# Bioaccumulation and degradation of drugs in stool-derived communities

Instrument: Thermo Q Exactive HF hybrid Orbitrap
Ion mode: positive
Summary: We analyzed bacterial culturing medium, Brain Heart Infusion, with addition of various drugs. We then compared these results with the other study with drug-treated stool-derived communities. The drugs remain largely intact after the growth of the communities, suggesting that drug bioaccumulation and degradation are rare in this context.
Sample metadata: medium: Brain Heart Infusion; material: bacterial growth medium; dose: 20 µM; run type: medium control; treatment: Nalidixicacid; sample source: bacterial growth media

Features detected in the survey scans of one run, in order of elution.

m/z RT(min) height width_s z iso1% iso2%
253.085 2.92 9.1e5 2 - - -
381.711 2.92 8.8e5 2 - - -
249.145 2.92 6.9e5 3 - - -
435.172 2.92 6.2e5 2 - - -
323.665 2.92 6.2e5 2 - - -
666.997 2.92 6.1e5 3 - - -
322.180 2.92 6.1e5 2 - - -
389.167 2.92 6.1e5 2 - - -
353.156 2.92 4.9e5 2 - - -
390.921 2.92 4.4e5 3 - - -
222.645 2.92 3.4e5 2 - - -
288.119 2.92 3.3e5 2 - - -
143.105 2.93 3.2e6 2 - - -
303.203 2.93 3.1e6 3 1 14 -
136.590 2.93 2.7e6 2 - - -
285.203 2.93 2.2e6 2 - - -
361.208 2.93 1.1e6 4 - - -
152.057 2.93 9.0e5 2 - - -
251.192 2.93 7.2e5 2 - - -
380.203 2.93 5.9e5 2 - - -
143.607 2.93 4.8e5 2 - - -
381.151 2.93 4.5e5 2 - - -
481.160 2.93 4.4e5 2 - - -
134.592 2.93 4.3e5 2 - - -
460.252 2.93 3.9e5 4 - - -
272.172 2.94 4.2e6 4 1 13 -
364.065 2.94 3.7e6 2 - - -
234.108 2.94 3.4e6 4 1 8 -
157.074 2.94 3.4e6 2 - - -
476.199 2.94 3.0e6 2 1 22 -
361.220 2.94 1.5e6 2 - - -
695.673 2.94 1.3e6 2 3 82 -
95.061 2.94 1.1e6 2 - - -
436.240 2.94 1.0e6 2 - - -
93.045 2.94 9.7e5 2 - - -
404.250 2.94 9.4e5 4 - - -
221.077 2.94 9.4e5 2 - - -
83.061 2.94 8.6e5 2 - - -
432.244 2.94 7.9e5 8 - - -
446.735 2.94 7.7e5 1 - - -
427.230 2.94 7.0e5 2 - - -
589.812 2.94 6.5e5 2 - - -
484.251 2.94 4.2e5 2 - - -
342.177 2.94 3.4e5 3 - - -
446.261 2.94 3.2e6 2 1 18 -
675.330 2.94 1.5e6 3 1 37 -
260.172 2.94 1.3e6 2 - - -
261.119 2.94 1.1e6 2 - - -
193.082 2.94 1.1e6 2 - - -
408.234 2.94 7.8e5 6 - - -
290.207 2.94 7.5e5 3 - - -
170.093 2.94 7.1e5 2 - - -
376.227 2.94 5.4e5 7 - - -
533.293 2.94 5.4e5 2 - - -
395.204 2.94 4.7e5 4 - - -
111.056 2.94 3.8e5 2 - - -
257.197 2.95 2.3e6 2 - - -
675.284 2.95 2.1e6 2 1 20 -
400.230 2.95 1.5e6 2 - - -
252.134 2.95 1.3e6 2 - - -
414.246 2.95 1.1e6 3 - - -
174.471 2.95 1.0e6 2 - - -
181.157 2.95 8.4e5 2 - - -
574.806 2.95 7.9e5 2 - - -
734.872 2.95 7.7e5 2 - - -
388.231 2.95 6.3e5 5 - - -
275.179 2.95 5.3e5 2 - - -
440.238 2.95 5.0e5 2 - - -
158.092 2.95 3.6e6 2 - - -
457.277 2.95 3.2e6 2 1 25 -
336.140 2.95 1.9e6 2 - - -
582.302 2.95 1.3e6 2 2 80 -
517.273 2.95 8.5e5 4 - - -
335.156 2.95 5.1e5 2 - - -
597.306 2.95 4.8e5 4 - - -
138.137 2.96 3.2e6 2 - - -
263.087 2.96 2.6e6 3 - - -
577.247 2.96 1.9e6 3 1 21 -
293.218 2.96 1.9e6 2 - - -
315.203 2.96 1.3e6 3 - - -
101.108 2.96 1.3e6 2 - - -
92.131 2.96 1.2e6 2 - - -
322.708 2.96 1.2e6 3 - - -
174.135 2.96 1.0e6 2 - - -
102.092 2.96 9.3e5 3 - - -
440.214 2.96 8.9e5 2 - - -
315.713 2.96 8.5e5 2 - - -
438.736 2.96 8.0e5 3 - - -
476.271 2.96 6.7e5 5 - - -
146.129 2.96 6.6e5 2 - - -
329.194 2.96 6.5e5 4 - - -
241.129 2.96 5.9e5 2 - - -
113.071 2.96 5.7e5 4 - - -
431.261 2.96 4.8e5 4 - - -
434.260 2.96 4.0e5 4 - - -
232.166 2.96 3.4e5 3 - - -
396.237 2.97 3.6e6 2 2 33 -
372.224 2.97 2.5e6 2 - - -
317.193 2.97 1.7e6 3 - - -
313.187 2.97 1.5e6 2 - - -
112.076 2.97 1.3e6 2 - - -
669.352 2.97 1.2e6 2 2 89 -
147.614 2.97 1.1e6 2 - - -
191.066 2.97 9.1e5 2 - - -
258.187 2.97 8.7e5 3 - - -
112.087 2.97 8.2e5 3 - - -
301.187 2.97 7.1e5 2 - - -
120.607 2.97 6.8e5 2 - - -
146.611 2.97 5.7e5 2 - - -
475.287 2.97 4.7e5 4 - - -
85.076 2.97 4.4e5 3 - - -
572.340 2.97 4.2e5 3 - - -
503.282 2.97 4.0e5 6 - - -
257.234 2.97 3.8e6 2 1 13 -
430.241 2.97 3.7e6 2 - - -
490.214 2.97 2.7e6 3 1 29 -
70.066 2.97 1.7e6 4 - - -
611.305 2.97 9.8e5 3 - - -
402.234 2.97 8.4e5 2 - - -
220.093 2.97 7.1e5 2 - - -
609.298 2.97 5.8e5 2 - - -
229.676 2.97 5.1e5 2 - - -
82.066 2.97 4.2e5 3 - - -
494.309 2.98 3.2e6 2 1 23 -
289.187 2.98 2.9e6 3 - - -
247.658 2.98 2.5e6 4 - - -
360.224 2.98 1.5e6 4 - - -
231.623 2.98 1.2e6 2 - - -
533.275 2.98 1.1e6 2 - - -
257.179 2.98 7.0e5 3 - - -
411.217 2.98 6.4e5 3 - - -
425.262 2.98 5.6e5 2 - - -
443.262 2.98 5.2e5 3 - - -
61.538 2.98 4.5e5 2 - - -
391.146 2.99 2.5e6 2 1 18 -
257.124 2.99 2.1e6 4 - - -
391.201 2.99 2.0e6 2 - - -
285.119 2.99 1.8e6 2 - - -
657.329 2.99 1.4e6 2 2 76 -
558.325 2.99 1.2e6 2 - - -
260.053 2.99 1.2e6 2 - - -
347.204 2.99 1.1e6 2 - - -
493.178 2.99 8.6e5 2 - - -
477.751 2.99 6.9e5 2 2 64 -
390.234 2.99 6.8e5 3 - - -
99.092 2.99 6.4e5 3 - - -
474.256 2.99 6.0e5 2 1 36 -
298.182 2.99 5.5e5 2 - - -
467.291 2.99 5.4e5 2 - - -
129.120 2.99 5.4e5 2 - - -
219.147 2.99 5.3e5 2 - - -
633.345 2.99 3.9e5 6 - - -
64.088 2.99 3.5e5 2 - - -
321.141 2.99 3.7e6 2 1 14 -
319.198 2.99 2.5e6 2 - - -
213.098 2.99 2.5e6 4 - - -
262.103 2.99 1.7e6 2 - - -
522.764 2.99 1.6e6 2 2 59 -
375.199 2.99 1.6e6 2 - - -
222.656 2.99 1.4e6 4 - - -
416.226 2.99 1.2e6 2 - - -
314.146 2.99 9.7e5 3 - - -
447.256 2.99 9.6e5 5 - - -
534.252 2.99 8.2e5 2 - - -
695.342 2.99 8.0e5 2 - - -
249.072 2.99 8.0e5 2 - - -
267.157 2.99 7.5e5 2 - - -
461.272 2.99 6.1e5 2 - - -
213.135 2.99 5.7e5 2 - - -
406.157 2.99 5.4e5 2 - - -
439.590 2.99 4.8e5 2 - - -
287.148 2.99 4.4e5 2 - - -
384.206 2.99 4.0e5 2 - - -
358.172 2.99 3.8e5 2 - - -
347.193 3.00 3.5e6 3 1 14 -
208.653 3.00 3.5e6 3 2 20 -
266.179 3.00 3.3e6 2 2 25 -
251.167 3.00 2.2e6 3 2 19 -
318.130 3.00 1.9e6 3 - - -
388.292 3.00 1.6e6 4 - - -
219.134 3.00 1.5e6 2 - - -
416.298 3.00 1.5e6 3 1 13 -
473.272 3.00 1.4e6 3 1 22 -
221.077 3.00 1.2e6 2 - - -
662.317 3.00 1.2e6 2 2 97 -
489.267 3.00 1.2e6 2 1 36 -
578.797 3.00 1.0e6 3 2 51 -
230.168 3.00 9.5e5 2 - - -
226.082 3.00 7.9e5 2 - - -
233.125 3.00 7.0e5 4 - - -
287.244 3.00 6.8e5 3 - - -
291.174 3.00 6.3e5 2 - - -
418.229 3.00 6.2e5 3 - - -
322.155 3.00 6.0e5 2 - - -
376.146 3.00 5.9e5 3 - - -
225.645 3.00 5.7e5 2 - - -
344.722 3.00 5.4e5 2 - - -
80.050 3.00 4.7e5 5 - - -
548.293 3.00 4.7e5 2 - - -
458.237 3.00 4.3e5 2 - - -
